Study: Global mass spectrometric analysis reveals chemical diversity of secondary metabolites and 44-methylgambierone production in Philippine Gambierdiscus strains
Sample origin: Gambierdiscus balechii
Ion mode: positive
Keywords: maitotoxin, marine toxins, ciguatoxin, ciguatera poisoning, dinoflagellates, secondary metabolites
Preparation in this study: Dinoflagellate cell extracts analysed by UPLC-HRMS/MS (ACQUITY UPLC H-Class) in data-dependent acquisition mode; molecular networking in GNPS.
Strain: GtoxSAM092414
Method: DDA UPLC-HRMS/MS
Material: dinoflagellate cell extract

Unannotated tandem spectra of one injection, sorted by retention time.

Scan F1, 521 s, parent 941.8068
x = [325.2103, 617.4453, 639.4387, 640.4428, 665.4539, 666.4571];
relInt = [5.22, 5.08, 100.00, 22.43, 15.95, 4.06];

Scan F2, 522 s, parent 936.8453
x = [105.0670, 107.0836, 117.0713, 119.0834, 121.1013, 131.0846, 133.0999, 135.1163, 145.1026, 159.1142, 161.1311, 173.1302, 201.1627, 267.2113, 333.2403, 359.2585, 617.4606, 618.4524];
relInt = [26.98, 19.01, 23.56, 50.49, 19.52, 41.24, 25.49, 14.23, 29.52, 29.88, 34.91, 19.84, 45.56, 18.14, 39.01, 22.14, 100.00, 24.35];

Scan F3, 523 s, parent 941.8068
x = [325.2103, 333.2365, 617.4554, 639.4387, 640.4376, 665.4539, 666.4518];
relInt = [4.31, 3.56, 5.24, 100.00, 20.69, 16.42, 4.30];

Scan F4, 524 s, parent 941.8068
x = [325.2140, 333.2403, 617.4554, 639.4387, 640.4428, 665.4539, 666.4518];
relInt = [5.34, 2.76, 5.38, 100.00, 22.21, 15.29, 4.46];

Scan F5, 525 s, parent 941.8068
x = [325.2140, 333.2440, 617.4554, 639.4387, 640.4376, 665.4539, 666.4571];
relInt = [5.29, 3.09, 4.90, 100.00, 21.52, 14.35, 4.29];

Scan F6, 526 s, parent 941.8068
x = [325.2103, 617.4504, 639.4387, 640.4428, 665.4486, 666.4518];
relInt = [4.94, 4.96, 100.00, 24.35, 15.12, 5.14];

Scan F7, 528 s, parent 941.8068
x = [325.2103, 617.4554, 639.4387, 640.4376, 665.4486, 666.4518];
relInt = [5.62, 5.41, 100.00, 22.24, 15.33, 5.04];

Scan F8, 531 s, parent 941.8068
x = [325.2177, 617.4504, 618.4625, 639.4387, 640.4480, 665.4539, 666.4518];
relInt = [5.55, 5.32, 2.84, 100.00, 23.40, 14.86, 4.63];

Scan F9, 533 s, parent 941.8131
x = [105.0712, 119.0856, 226.9554, 243.9440, 325.2140, 333.2403, 617.4656, 639.4387, 640.4428, 641.4374, 665.4486, 666.4571];
relInt = [2.96, 3.34, 6.28, 3.16, 7.02, 5.07, 6.88, 100.00, 24.22, 3.38, 17.20, 6.90];
